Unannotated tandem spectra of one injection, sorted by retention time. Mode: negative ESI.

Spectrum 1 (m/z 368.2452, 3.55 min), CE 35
61.944 14
96.938 14
224.076 60
264.034 15
268.065 16
296.097 51
324.092 100
328.344 14

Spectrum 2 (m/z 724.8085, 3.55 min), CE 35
89.893 58
109.021 53
112.986 60
122.886 55
124.108 48
162.102 48
192.130 49
198.871 52
245.862 51
248.900 89
328.896 59
452.861 100
504.651 54
722.577 57

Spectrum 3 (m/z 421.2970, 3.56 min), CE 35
64.884 26
89.024 100
148.956 43
181.990 25
200.844 31
244.077 25
357.281 58
375.275 32

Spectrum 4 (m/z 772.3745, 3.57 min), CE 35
93.981 18
99.882 16
100.933 80
102.051 17
115.920 23
158.975 100
594.382 81
726.481 40

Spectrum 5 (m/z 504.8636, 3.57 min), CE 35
93.863 49
121.931 60
167.071 57
174.955 100
231.016 52
298.898 57
463.375 53

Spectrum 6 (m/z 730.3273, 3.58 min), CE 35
100.933 28
149.009 28
158.975 21
165.041 100
223.028 27
224.028 15
226.860 14
239.060 15
401.842 13
462.287 54
538.962 13
552.337 35
594.385 33
684.437 52

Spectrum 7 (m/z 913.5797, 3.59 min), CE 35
101.090 4
101.917 3
109.044 3
132.163 5
140.127 4
141.956 5
152.196 6
192.986 5
218.222 6
222.876 6
257.153 23
277.180 7
293.970 8
446.536 6
453.300 6
553.810 7
730.486 7
794.820 7
913.580 100

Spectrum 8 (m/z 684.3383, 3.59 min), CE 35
94.950 44
96.022 45
112.985 100
134.133 39
152.025 41
506.325 69
549.827 42

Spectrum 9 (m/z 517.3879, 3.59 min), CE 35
112.985 100
244.887 63
312.873 28
445.699 24
461.011 22
517.388 56

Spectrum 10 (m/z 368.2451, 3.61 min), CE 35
74.011 12
74.070 15
89.068 12
199.044 23
224.076 29
264.034 18
296.097 62
324.092 100
364.368 12

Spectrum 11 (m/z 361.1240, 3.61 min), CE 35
61.988 100
92.923 8
221.102 8
295.850 7

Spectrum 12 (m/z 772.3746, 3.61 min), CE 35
86.099 17
100.933 56
115.920 55
137.862 25
158.974 100
168.861 27
217.104 29
271.316 34
361.949 30
517.846 38
594.380 91
634.625 35
726.479 87

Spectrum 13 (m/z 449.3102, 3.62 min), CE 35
73.707 15
76.983 11
78.011 10
124.778 11
173.405 100
231.834 13

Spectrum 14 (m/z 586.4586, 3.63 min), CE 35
108.856 96
158.184 90
217.109 100
395.227 94
395.928 90
583.431 91

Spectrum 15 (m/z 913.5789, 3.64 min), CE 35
97.137 50
191.926 78
258.158 100
400.020 78
459.472 83
645.211 87

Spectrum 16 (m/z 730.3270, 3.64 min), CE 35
100.933 49
114.979 29
115.921 50
158.976 36
294.812 25
326.078 24
462.288 58
479.718 31
552.338 72
594.385 31
684.438 100

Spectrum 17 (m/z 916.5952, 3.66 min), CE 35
128.840 17
146.026 13
205.236 15
277.179 21
297.080 16
479.799 17
525.137 20
671.256 19
916.595 100

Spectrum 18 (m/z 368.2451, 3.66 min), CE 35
79.064 17
123.151 16
153.925 13
156.998 18
199.045 31
224.076 60
296.097 59
324.092 100

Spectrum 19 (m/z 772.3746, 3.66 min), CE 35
94.012 23
100.095 23
100.933 100
115.920 38
116.040 23
133.937 29
158.974 98
246.903 35
284.909 37
449.133 37
462.285 69
532.015 45
543.485 35
594.382 93
726.478 99

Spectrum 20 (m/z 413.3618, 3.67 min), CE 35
80.916 16
87.029 10
91.032 11
103.022 10
112.985 29
342.795 10
350.416 11
358.926 11
413.362 100

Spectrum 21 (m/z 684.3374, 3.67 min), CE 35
103.981 41
112.985 100
231.826 43
297.976 39
506.321 92

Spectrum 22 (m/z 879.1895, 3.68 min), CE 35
116.129 23
117.981 24
139.889 31
159.943 33
167.216 34
223.027 100
313.378 41
400.058 41
463.909 43
463.961 42
540.263 44
755.498 41

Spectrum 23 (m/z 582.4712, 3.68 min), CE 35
91.053 26
174.955 85
200.034 28
242.942 47
310.870 54
317.943 31
352.393 28
487.876 32
536.465 100

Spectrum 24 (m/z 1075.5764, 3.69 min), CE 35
107.075 49
115.982 48
129.830 60
131.072 86
133.122 66
158.974 96
182.854 68
435.949 90
587.006 94
629.842 94
852.543 100
935.761 87

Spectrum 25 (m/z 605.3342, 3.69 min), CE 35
100.933 86
112.985 16
115.920 52
158.975 100
230.042 17
259.970 18
490.722 19

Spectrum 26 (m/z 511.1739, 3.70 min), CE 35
102.956 84
115.032 26
225.999 39
234.199 34
244.003 24
306.918 33
315.062 57
333.072 100
428.731 25
465.169 80

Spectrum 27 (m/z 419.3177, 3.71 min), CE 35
74.068 21
89.024 100
89.027 20
95.975 20
98.100 23
129.058 20
148.956 51
194.098 23
216.942 30
224.845 23
271.035 20
357.282 61
375.275 27
393.939 23

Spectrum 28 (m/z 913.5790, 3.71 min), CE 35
124.109 4
128.143 4
142.843 5
144.117 5
191.780 5
257.154 23
383.214 7
605.380 9
758.450 6
770.881 7
913.580 100

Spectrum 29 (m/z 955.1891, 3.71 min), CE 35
98.069 42
106.851 44
113.843 45
120.915 44
121.957 45
223.027 93
234.020 70
239.280 63
605.097 72
751.580 74
754.333 93
916.598 100

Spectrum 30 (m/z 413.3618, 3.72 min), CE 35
112.985 16
119.899 10
146.857 7
209.762 8
302.830 8
313.930 8
413.362 100

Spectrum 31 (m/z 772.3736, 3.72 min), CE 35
95.933 22
100.933 83
104.069 19
115.920 38
124.908 21
126.948 24
126.967 25
130.155 25
139.123 28
146.151 27
158.975 65
171.805 30
241.216 32
263.827 31
433.515 37
448.097 37
452.729 39
462.284 75
594.379 100

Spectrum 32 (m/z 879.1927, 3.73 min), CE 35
94.010 47
94.053 51
96.946 46
97.001 41
103.999 45
165.040 100
216.865 70
217.130 74
263.849 81
315.185 78
682.247 81
727.943 84

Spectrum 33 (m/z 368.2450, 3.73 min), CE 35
199.044 27
199.900 12
224.076 60
251.998 16
266.014 14
268.067 20
296.097 35
324.092 100

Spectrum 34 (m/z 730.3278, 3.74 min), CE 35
100.934 32
107.983 23
115.921 20
158.976 50
196.239 25
254.965 25
294.037 26
389.774 21
462.289 74
529.645 24
552.339 72
570.976 25
594.385 40
599.713 23
638.763 23
684.436 100

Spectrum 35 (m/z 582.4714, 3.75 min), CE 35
85.864 31
146.961 27
174.955 100
193.226 30
242.942 59
250.132 29
267.337 33
301.009 30
310.871 37
383.822 32
397.668 30
536.466 36
571.438 31

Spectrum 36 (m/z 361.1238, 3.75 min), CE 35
61.988 100
146.959 8
157.191 8
158.811 8
259.327 9

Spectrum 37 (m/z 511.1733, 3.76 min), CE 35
102.956 57
112.985 32
129.037 23
130.844 27
136.917 30
155.205 27
238.870 30
238.930 35
260.881 44
306.860 27
333.071 100
465.168 56
466.777 24

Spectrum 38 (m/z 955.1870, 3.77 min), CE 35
110.068 56
122.019 58
127.872 63
162.189 82
240.085 85
302.238 88
303.230 90
310.800 81
311.685 89
459.779 100
550.387 99

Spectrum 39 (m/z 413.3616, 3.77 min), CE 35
66.042 6
67.066 5
81.876 7
83.113 6
112.985 11
159.081 6
233.739 7
361.421 7
413.362 100

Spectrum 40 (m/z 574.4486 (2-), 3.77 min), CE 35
133.148 4
136.104 5
147.295 6
147.304 10
147.313 22
147.323 11
147.332 8
147.341 4
153.520 4
160.439 6
161.953 5
173.407 39
182.162 5
186.016 5
189.060 4
234.718 6
239.084 5
326.773 5
359.492 5
397.583 5
574.449 100
632.211 7
718.133 6

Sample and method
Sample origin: Homo sapiens
Instrument: Obitrap ID-X Tribrid
Sample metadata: time: 790 days post-mortem; material: tibial bone; method: HILIC, negative ESI, metabolomics; decomposition stage: Skeletonised; clinical group: deceased body donor
Project: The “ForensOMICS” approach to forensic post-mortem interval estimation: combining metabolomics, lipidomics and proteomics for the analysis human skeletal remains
